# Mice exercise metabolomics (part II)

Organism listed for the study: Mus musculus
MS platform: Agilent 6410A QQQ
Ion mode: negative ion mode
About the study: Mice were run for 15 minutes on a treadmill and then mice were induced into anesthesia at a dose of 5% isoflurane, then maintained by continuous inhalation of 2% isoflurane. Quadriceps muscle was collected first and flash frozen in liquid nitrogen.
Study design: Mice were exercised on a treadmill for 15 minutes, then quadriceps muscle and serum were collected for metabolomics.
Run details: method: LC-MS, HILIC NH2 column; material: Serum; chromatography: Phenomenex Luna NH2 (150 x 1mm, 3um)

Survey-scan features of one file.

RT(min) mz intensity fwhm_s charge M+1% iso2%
7.70 222.026 1.1e3 13 - - -
7.72 274.053 2.7e3 39 - - -
7.72 225.065 1.3e3 11 - - -
7.72 286.101 8.6e2 6 - - -
7.73 795.479 1.3e3 29 2 84 -
7.73 159.080 9.9e2 28 - - -
7.78 285.111 3.6e3 6 - - -
7.78 134.903 2.8e3 6 - - -
7.78 263.063 2.0e3 6 - - -
7.78 199.177 1.1e3 6 - - -
7.78 119.031 1.1e3 6 - - -
7.78 227.207 9.4e2 6 - - -
7.80 182.057 2.7e3 5 - - -
7.80 558.997 1.2e3 5 - - -
7.80 336.082 1.1e3 8 - - -
7.80 164.009 9.9e2 8 - - -
7.82 543.016 1.6e3 15 1 27 -
7.82 434.134 9.0e2 4 - - -
7.83 273.008 2.5e3 8 - - -
7.83 418.009 2.0e3 6 - - -
7.83 131.000 1.3e3 6 - - -
7.83 59.020 1.1e3 6 - - -
7.83 180.998 1.0e3 6 - - -
7.83 796.483 9.4e2 34 2 87 -
7.85 127.016 1.1e3 6 - - -
7.85 230.995 1.1e3 6 - - -
7.87 537.009 4.0e3 19 1 19 32
7.87 793.047 1.5e3 11 1 30 -
7.87 809.019 9.0e2 11 - - -
7.88 918.058 1.2e3 12 - - -
7.90 273.002 2.8e3 12 - - -
7.90 193.054 2.3e3 18 - - -
7.90 522.036 2.3e3 18 - - -
7.90 272.006 1.9e3 10 - - -
7.90 630.172 1.7e3 22 - - -
7.90 662.021 1.7e3 10 1 19 32
7.90 242.177 1.6e3 4 - - -
7.90 648.046 1.5e3 20 - - -
7.90 267.075 9.8e2 8 - - -
7.90 230.987 9.7e2 13 - - -
7.90 1043.075 9.0e2 12 - - -
7.90 129.093 9.0e2 7 - - -
7.92 773.057 3.5e3 8 1 24 -
7.92 523.030 2.9e3 18 - - -
7.92 171.140 1.4e3 6 - - -
7.92 417.073 1.2e3 10 - - -
7.92 121.032 8.6e2 6 - - -
7.93 629.181 3.7e3 28 - - -
7.93 787.036 2.9e3 24 1 22 40
7.93 143.108 1.6e3 35 - - -
7.93 227.202 1.3e3 27 - - -
7.93 336.080 1.2e3 14 - - -
7.93 1024.090 1.0e3 23 - - -
7.95 256.235 1.1e3 36 - - -
7.95 900.073 8.8e2 20 - - -
7.97 171.141 1.4e3 9 - - -
7.97 1003.215 1.3e3 10 1 33 -
7.97 288.978 9.6e2 5 - - -
7.97 899.077 9.2e2 31 - - -
7.98 1148.104 2.3e3 50 - - -
7.98 1198.127 1.6e3 8 1 119 -
7.98 256.239 8.8e2 12 - - -
8.00 1022.091 2.1e3 28 - - -
8.00 1135.614 1.7e3 40 1 84 -
8.00 1074.107 1.0e3 40 2 102 -
8.00 784.485 8.6e2 29 - - -
8.02 1162.080 1.2e3 50 1 40 -
8.02 1039.064 9.7e2 52 - - -
8.03 1023.089 2.8e3 51 - - -
8.03 115.077 1.2e3 36 - - -
8.03 1149.107 9.0e2 50 - - -
8.05 1072.606 2.0e3 39 - - -
8.05 1037.066 1.7e3 22 - - -
8.05 785.494 8.8e2 29 - - -
8.05 136.893 8.7e2 19 - - -
8.07 1197.621 2.4e3 40 1 111 -
8.07 197.809 9.7e2 27 - - -
8.08 228.161 1.6e3 12 - - -
8.08 1137.114 1.6e3 42 - - -
8.12 1065.611 9.4e2 9 - - -
8.15 1136.113 2.3e3 43 - - -
8.15 758.471 1.8e3 18 2 85 -
8.15 1137.612 9.3e2 37 - - -
8.17 206.010 9.7e2 49 - - -
8.18 879.091 3.0e3 34 - - -
8.18 1129.124 2.4e3 30 1 54 -
8.18 759.477 2.3e3 19 2 70 -
8.18 880.083 1.6e3 33 - - -
8.18 755.078 9.1e2 19 - - -
8.20 503.045 4.3e3 37 1 17 -
8.20 376.034 3.6e3 36 - - -
8.20 1001.602 1.7e3 17 - - -
8.22 627.065 4.3e3 36 - - -
8.22 375.039 2.4e3 35 - - -
8.22 1065.117 1.8e3 31 2 67 -
8.22 746.972 1.1e3 21 - - -
8.23 875.594 3.4e3 28 - - -
8.23 118.054 1.2e3 16 - - -
8.27 938.101 3.9e3 27 1 45 14
8.27 746.471 1.3e3 16 - - -
